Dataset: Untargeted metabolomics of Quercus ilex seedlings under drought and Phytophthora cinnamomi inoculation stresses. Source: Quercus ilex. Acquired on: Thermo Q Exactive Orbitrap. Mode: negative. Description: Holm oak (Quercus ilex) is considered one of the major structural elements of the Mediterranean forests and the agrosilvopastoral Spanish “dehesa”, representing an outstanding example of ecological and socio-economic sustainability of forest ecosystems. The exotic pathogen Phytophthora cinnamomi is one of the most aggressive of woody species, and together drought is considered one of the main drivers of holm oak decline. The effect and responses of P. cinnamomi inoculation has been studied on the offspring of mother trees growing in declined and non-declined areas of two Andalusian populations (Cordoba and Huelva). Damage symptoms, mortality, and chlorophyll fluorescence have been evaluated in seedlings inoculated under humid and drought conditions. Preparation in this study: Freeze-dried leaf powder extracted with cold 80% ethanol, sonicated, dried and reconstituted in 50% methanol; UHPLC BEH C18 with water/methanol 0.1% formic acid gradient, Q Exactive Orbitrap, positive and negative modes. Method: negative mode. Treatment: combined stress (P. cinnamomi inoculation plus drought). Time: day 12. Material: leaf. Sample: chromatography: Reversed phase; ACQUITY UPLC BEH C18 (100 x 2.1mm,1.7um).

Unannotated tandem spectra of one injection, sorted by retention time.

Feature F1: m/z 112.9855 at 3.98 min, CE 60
{"mz": [68.9958,112.9857], "height": [999,25]}

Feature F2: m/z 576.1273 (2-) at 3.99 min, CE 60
{"mz": [83.0139,91.4616,109.0296,123.0453,125.0245,133.0299,137.0247,149.0250,151.0401,161.0245,165.0187,175.0403,177.0190,187.0405,199.0395,243.0299,245.0830,255.0310,289.0721,396.3816,407.0771,488.8638], "height": [94,286,183,198,999,72,107,70,365,346,75,114,100,66,89,138,81,61,206,66,99,65]}

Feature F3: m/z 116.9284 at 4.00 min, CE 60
{"mz": [73.0295,99.9259,116.9286], "height": [31,960,999]}

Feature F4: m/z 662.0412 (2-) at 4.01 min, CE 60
{"mz": [93.0350,123.0452,125.0242,137.0242,145.0299,169.0139,175.0402,203.0357,233.3192,275.0199,279.6735,289.0725,299.9908,300.9992,322.9793,440.9876,475.8453,493.0037,503.3640,567.0429,624.2182,851.5587], "height": [146,260,172,323,181,155,159,166,165,466,164,410,272,999,207,185,157,175,159,178,151,193]}

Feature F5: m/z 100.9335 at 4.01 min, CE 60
{"mz": [55.0189,59.0138,73.0294,83.9310,100.9337], "height": [9,14,36,191,999]}

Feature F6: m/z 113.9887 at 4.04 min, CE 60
{"mz": [68.9958,69.9991,113.9892], "height": [999,951,47]}

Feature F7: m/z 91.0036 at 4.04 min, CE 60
{"mz": [52.2513,53.7736,60.5657,81.8664,87.3302,88.4817], "height": [898,799,819,999,882,905]}

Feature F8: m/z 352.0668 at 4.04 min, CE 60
{"mz": [61.9884], "height": [999]}

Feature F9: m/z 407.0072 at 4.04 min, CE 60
{"mz": [99.9259,116.9286], "height": [471,999]}

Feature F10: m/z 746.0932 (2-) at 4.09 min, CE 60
{"mz": [109.0295,123.0452,125.0245,133.0296,137.0245,145.0300,151.0405,159.0456,161.0248,175.0399,177.0197,187.0404,245.0815,249.0404,273.0042,275.0198,289.0720,299.9911,300.9988,407.0767,467.0248,493.0055], "height": [410,317,987,180,474,188,344,182,410,198,156,150,257,314,213,364,834,153,999,518,460,368]}

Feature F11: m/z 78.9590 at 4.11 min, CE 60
{"mz": [62.9642,78.9591], "height": [8,999]}

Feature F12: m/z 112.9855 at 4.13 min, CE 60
{"mz": [68.9958,112.9858], "height": [999,21]}

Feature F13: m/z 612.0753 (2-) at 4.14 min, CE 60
{"mz": [117.0347,125.0246,145.0297,151.0398,161.0245,173.0251,175.0406,185.0253,200.0107,201.0199,203.0355,229.0145,231.0298,249.0401,257.0092,275.0208,289.0720,299.9913,300.9992,580.1517,585.1043,1196.9064], "height": [55,126,110,66,51,99,67,51,65,98,66,103,127,207,63,316,92,106,999,54,52,62]}

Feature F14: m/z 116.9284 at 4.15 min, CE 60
{"mz": [73.0295,99.9259,116.9286], "height": [33,956,999]}

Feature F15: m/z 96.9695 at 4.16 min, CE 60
{"mz": [78.9591,96.9697], "height": [999,91]}

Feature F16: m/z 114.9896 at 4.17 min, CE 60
{"mz": [68.9958,69.9992,97.9314,114.9901], "height": [999,30,112,32]}

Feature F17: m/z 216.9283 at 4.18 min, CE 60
{"mz": [73.0294,78.9591,96.9697,198.9189], "height": [20,999,496,23]}

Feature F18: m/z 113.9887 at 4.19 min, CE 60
{"mz": [68.9958,69.9991,113.9889], "height": [999,958,49]}

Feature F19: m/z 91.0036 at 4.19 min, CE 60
{"mz": [53.2731,76.0984,76.3092,77.1043,77.6642,84.7598,86.9031], "height": [885,944,938,850,916,999,977]}

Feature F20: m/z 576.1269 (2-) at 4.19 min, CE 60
{"mz": [91.4624,109.0297,121.0296,122.0370,123.0453,125.0246,133.0299,135.0455,137.0247,151.0402,161.0245,165.0189,175.0402,177.0191,187.0407,217.0500,243.0309,245.0450,287.0563,289.0721,301.0002,407.0761], "height": [119,192,78,70,345,999,113,72,140,451,337,80,121,118,68,89,121,74,124,331,80,108]}

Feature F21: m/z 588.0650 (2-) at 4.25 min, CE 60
{"mz": [107.0142,108.6400,109.6022,123.0094,125.0247,131.0142,145.0294,157.0641,161.0244,169.0145,173.0245,175.0399,189.0186,229.0146,245.0090,249.0411,275.0217,300.9993,780.3834,987.0344], "height": [85,72,71,93,366,88,195,84,226,305,130,99,122,172,142,311,240,999,108,111]}

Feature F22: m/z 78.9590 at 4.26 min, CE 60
{"mz": [62.9641,78.9591], "height": [9,999]}

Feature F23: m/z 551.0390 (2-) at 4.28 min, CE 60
{"mz": [91.4589,95.0139,107.0142,123.0088,124.0167,125.0246,145.0300,153.0197,169.0146,173.0245,190.9965,201.0195,217.0135,229.0142,257.0092,274.0131,275.0200,299.9916,300.9993,302.0023,391.0304,483.1150], "height": [115,201,76,356,386,495,121,72,441,100,75,103,73,159,121,69,171,109,999,89,244,190]}

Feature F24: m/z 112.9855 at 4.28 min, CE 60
{"mz": [68.9958,112.9857], "height": [999,25]}

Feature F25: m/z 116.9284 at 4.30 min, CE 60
{"mz": [73.0295,99.9259,116.9286], "height": [24,867,999]}

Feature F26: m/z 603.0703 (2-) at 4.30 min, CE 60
{"mz": [109.0295,123.0454,125.0247,137.0246,145.0297,151.0402,169.0150,175.0409,185.0252,203.0351,229.0147,231.0303,245.0826,249.0408,275.0197,289.0722,299.0197,299.9931,300.9990,315.0143,343.0097,383.0411], "height": [554,360,931,314,340,258,585,275,232,398,349,251,253,907,999,662,488,224,961,290,527,280]}

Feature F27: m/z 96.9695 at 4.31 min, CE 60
{"mz": [78.9591,96.9696], "height": [999,92]}

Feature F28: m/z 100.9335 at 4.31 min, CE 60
{"mz": [51.9003,59.0138,73.0294,83.9309,100.9337], "height": [10,31,42,187,999]}

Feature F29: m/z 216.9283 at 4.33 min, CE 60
{"mz": [78.9591,96.9697], "height": [999,445]}

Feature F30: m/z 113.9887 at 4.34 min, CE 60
{"mz": [68.9958,69.9992,113.9891], "height": [999,947,51]}

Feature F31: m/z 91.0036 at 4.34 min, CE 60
{"mz": [55.7100,64.9949,66.0081,77.8991], "height": [869,911,829,999]}

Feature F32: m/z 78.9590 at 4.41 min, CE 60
{"mz": [62.9642,78.9592], "height": [6,999]}

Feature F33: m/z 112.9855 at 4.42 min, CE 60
{"mz": [68.9958,112.9857], "height": [999,24]}

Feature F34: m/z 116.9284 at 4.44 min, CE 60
{"mz": [73.0295,99.9259,116.9286], "height": [24,872,999]}

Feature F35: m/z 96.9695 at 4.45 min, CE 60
{"mz": [78.9591,96.9696], "height": [999,92]}

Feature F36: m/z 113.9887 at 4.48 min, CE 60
{"mz": [68.9958,69.9992,113.9890], "height": [999,953,55]}

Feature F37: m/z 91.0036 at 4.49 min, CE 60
{"mz": [89.1423], "height": [999]}

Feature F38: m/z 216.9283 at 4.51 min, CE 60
{"mz": [78.9591,96.9697], "height": [999,444]}

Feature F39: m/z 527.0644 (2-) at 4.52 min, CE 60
{"mz": [109.0297,117.0348,123.0451,125.0245,145.0297,161.0246,163.0401,173.0244,185.0246,201.0197,203.0348,229.0144,231.0302,245.0092,249.0406,257.0093,275.0202,283.9972,299.9915,300.9991,302.0029,421.0438], "height": [32,40,50,38,89,31,35,62,60,60,38,100,31,61,75,56,96,63,87,999,73,46]}

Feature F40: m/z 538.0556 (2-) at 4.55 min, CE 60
{"mz": [91.4595,117.0347,125.0241,144.0226,145.0297,161.0239,163.0400,172.0176,173.0251,175.0397,185.0251,200.0101,201.0199,229.0154,245.0099,249.0403,257.0122,275.0197,299.9922,300.9991,322.9806,475.8545], "height": [117,67,67,60,127,59,56,63,55,61,58,87,123,124,91,55,56,326,197,999,302,62]}

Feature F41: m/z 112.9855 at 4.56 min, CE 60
{"mz": [68.9958,112.9856], "height": [999,25]}

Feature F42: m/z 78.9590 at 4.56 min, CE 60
{"mz": [62.9642,78.9591], "height": [6,999]}

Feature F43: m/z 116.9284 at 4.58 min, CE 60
{"mz": [73.0295,99.9259,116.9286], "height": [23,885,999]}

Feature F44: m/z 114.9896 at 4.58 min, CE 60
{"mz": [68.9958,69.9991,97.9314,114.9901], "height": [999,22,140,27]}

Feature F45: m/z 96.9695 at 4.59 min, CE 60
{"mz": [78.9591,96.9696], "height": [999,88]}

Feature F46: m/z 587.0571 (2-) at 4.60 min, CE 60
{"mz": [91.4591,109.0294,123.0455,125.0249,131.0506,133.0294,145.0297,147.0454,151.0403,161.0242,163.0407,201.0197,203.0352,229.0143,231.0302,245.0102,249.0408,257.0105,275.0204,289.0721,300.9991,301.9997], "height": [119,88,290,120,82,102,167,140,352,91,103,93,110,106,223,107,400,94,270,86,999,104]}

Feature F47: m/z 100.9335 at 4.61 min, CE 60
{"mz": [59.0138,73.0295,83.9309,100.9337], "height": [20,35,163,999]}

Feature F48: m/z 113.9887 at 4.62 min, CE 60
{"mz": [68.9958,69.9992,113.9890], "height": [999,943,45]}

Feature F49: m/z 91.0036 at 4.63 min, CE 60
{"mz": [56.3595,56.3992,60.6396,60.7653,68.8182,69.1621,77.5326,79.1870], "height": [789,752,836,793,911,999,959,750]}

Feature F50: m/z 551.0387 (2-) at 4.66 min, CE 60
{"mz": [95.0140,117.0345,123.0090,124.0170,125.0245,145.0294,163.0401,169.0143,173.0248,185.0245,189.0196,200.0116,201.0198,217.0150,229.0146,245.0093,257.0095,275.0199,299.9914,300.9991,302.0031,391.0314], "height": [183,67,276,107,330,115,61,248,95,61,75,72,81,77,173,96,67,199,136,999,79,177]}

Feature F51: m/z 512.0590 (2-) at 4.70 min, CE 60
{"mz": [91.4603,123.0452,125.0247,145.0301,150.0318,151.0408,161.0244,163.0396,173.0242,177.0207,201.0199,229.0143,231.0300,249.0402,275.0190,301.0003,309.6653,481.1789,486.4040,489.3260,566.2061,796.3751], "height": [640,351,371,209,181,268,302,224,251,239,263,296,184,214,713,999,179,205,214,223,180,213]}

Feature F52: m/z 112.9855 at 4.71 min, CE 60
{"mz": [68.9958,112.9857], "height": [999,28]}

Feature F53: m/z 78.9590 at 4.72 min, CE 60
{"mz": [62.9641,78.9591], "height": [7,999]}

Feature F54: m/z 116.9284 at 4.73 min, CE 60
{"mz": [73.0295,99.9259,116.9286], "height": [21,893,999]}

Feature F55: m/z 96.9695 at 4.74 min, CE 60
{"mz": [78.9591,96.9696], "height": [999,91]}

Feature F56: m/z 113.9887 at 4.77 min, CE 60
{"mz": [68.9958,69.9992,113.9889], "height": [999,931,49]}

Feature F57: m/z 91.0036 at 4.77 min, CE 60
{"mz": [53.4745,58.5422,63.6379,63.9769,64.5062,84.6960], "height": [943,859,828,807,920,999]}

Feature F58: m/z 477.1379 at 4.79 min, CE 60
{"mz": [68.9958,78.9591,96.9697], "height": [33,999,629]}

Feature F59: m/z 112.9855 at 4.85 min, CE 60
{"mz": [68.9958,112.9857], "height": [999,24]}

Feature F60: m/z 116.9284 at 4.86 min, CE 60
{"mz": [99.9259,116.9286], "height": [895,999]}

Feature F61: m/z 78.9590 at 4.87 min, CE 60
{"mz": [62.9642,78.9591], "height": [10,999]}

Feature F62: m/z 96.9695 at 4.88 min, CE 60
{"mz": [78.9591,96.9696], "height": [999,88]}

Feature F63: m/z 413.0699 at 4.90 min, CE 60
{"mz": [68.9958,112.9857], "height": [999,429]}
